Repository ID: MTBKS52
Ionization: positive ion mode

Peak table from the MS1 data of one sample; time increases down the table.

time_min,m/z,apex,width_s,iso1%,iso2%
14.87,478.438,1.0e1,3,-,-
14.87,449.264,3.4e1,12,-,-
14.87,550.530,2.0e1,6,-,-
14.87,494.468,1.7e1,4,-,-
14.87,338.344,1.4e1,5,-,-
14.88,143.964,6.5e1,6,-,-
14.88,245.879,4.2e1,7,-,-
14.88,101.072,2.6e1,3,-,-
14.88,110.020,1.7e1,4,-,-
14.88,640.152,1.0e1,3,-,-
14.89,641.126,2.1e1,4,-,-
14.89,608.604,2.0e1,4,-,-
14.89,582.591,1.8e1,5,-,-
14.89,483.276,1.4e1,4,-,-
14.90,245.886,3.2e1,5,-,-
14.90,552.537,2.5e1,7,-,-
14.90,182.196,1.5e1,10,-,-
14.90,481.446,1.2e1,5,-,-
14.91,594.601,2.0e1,6,-,-
14.91,622.630,1.9e1,7,-,-
14.92,265.258,3.9e1,3,-,-
14.92,590.562,1.9e1,3,-,-
14.93,314.276,4.5e1,4,-,-
14.93,606.591,2.4e1,5,-,-
14.93,578.554,1.9e1,5,-,-
14.93,496.407,1.1e1,4,-,-
14.93,619.588,1.0e1,5,-,-
14.93,186.980,5.1e1,14,-,-
14.93,466.426,1.9e1,4,-,-
14.93,586.529,1.5e1,3,-,-
14.93,687.137,1.4e1,6,-,-
14.94,302.976,4.7e1,16,-,-
14.94,582.584,1.9e1,4,-,-
14.94,682.143,1.4e1,4,-,-
14.94,593.577,1.3e1,5,-,-
14.94,649.410,1.0e1,7,-,-
14.95,524.506,2.7e1,7,-,-
14.95,548.517,2.6e1,7,-,-
14.95,468.458,2.3e1,4,-,-
14.95,494.807,1.8e1,5,-,-
14.95,595.594,1.7e1,6,-,-
14.96,508.484,2.4e1,8,-,-
14.96,576.544,1.8e1,5,-,-
14.96,113.966,1.5e1,9,-,-
14.96,533.484,1.0e1,3,-,-
14.97,560.521,2.3e1,5,-,-
14.97,570.575,1.9e1,4,-,-
14.97,927.220,1.4e1,4,-,-
14.98,284.911,3.7e1,2,-,-
14.98,142.988,3.1e1,5,-,-
14.98,536.509,2.4e1,9,-,-
14.98,969.564,1.7e1,6,-,-
14.98,609.607,1.5e1,5,-,-
14.98,313.905,1.5e1,4,-,-
14.98,564.536,2.4e1,6,-,-
14.98,532.481,2.4e1,9,-,-
14.99,466.430,1.5e1,4,-,-
14.99,660.629,1.4e1,6,-,-
14.99,484.485,1.3e1,4,-,-
14.99,540.187,1.2e1,4,-,-
15.00,338.340,2.9e1,5,-,-
15.00,182.193,2.1e1,8,-,-
15.00,583.570,1.2e1,4,-,-
15.01,319.292,2.5e1,8,-,-
15.01,391.280,2.0e1,4,-,-
15.01,228.198,1.9e1,3,-,-
15.01,660.638,1.6e1,4,-,-
15.02,467.273,4.8e1,14,-,-
15.02,144.979,4.0e1,3,-,-
15.02,454.409,3.2e1,5,-,-
15.02,522.496,3.2e1,6,-,-
15.02,377.318,2.9e1,5,-,-
15.03,485.282,5.4e1,8,-,-
15.03,395.363,3.2e1,4,-,-
15.03,622.616,2.1e1,5,-,-
15.03,498.502,1.9e1,8,-,-
15.03,642.501,1.6e1,5,-,-
15.03,628.577,1.2e1,4,-,-
15.04,263.240,6.1e1,3,-,-
15.04,101.070,5.1e1,14,-,-
15.04,566.552,3.1e1,14,-,-
15.04,590.557,2.3e1,7,-,-
15.04,607.599,1.9e1,5,-,-
15.04,646.623,1.9e1,7,-,-
15.04,530.473,1.3e1,6,-,-
15.04,401.289,1.3e1,2,-,-
15.04,691.501,1.0e1,5,-,-
15.04,564.550,2.5e1,3,-,-
15.04,604.581,2.4e1,7,-,-
15.04,494.464,2.3e1,10,-,-
15.04,714.502,1.8e1,4,-,-
15.04,662.644,1.7e1,5,-,-
15.04,102.508,1.1e1,4,-,-
15.05,314.275,5.0e1,3,-,-
15.05,138.981,3.5e1,4,-,-
15.05,538.530,2.9e1,7,-,-
15.05,558.495,2.8e1,4,-,-
15.05,341.167,2.7e1,2,-,-
15.05,582.580,2.7e1,3,-,-
15.05,560.507,2.7e1,7,-,-
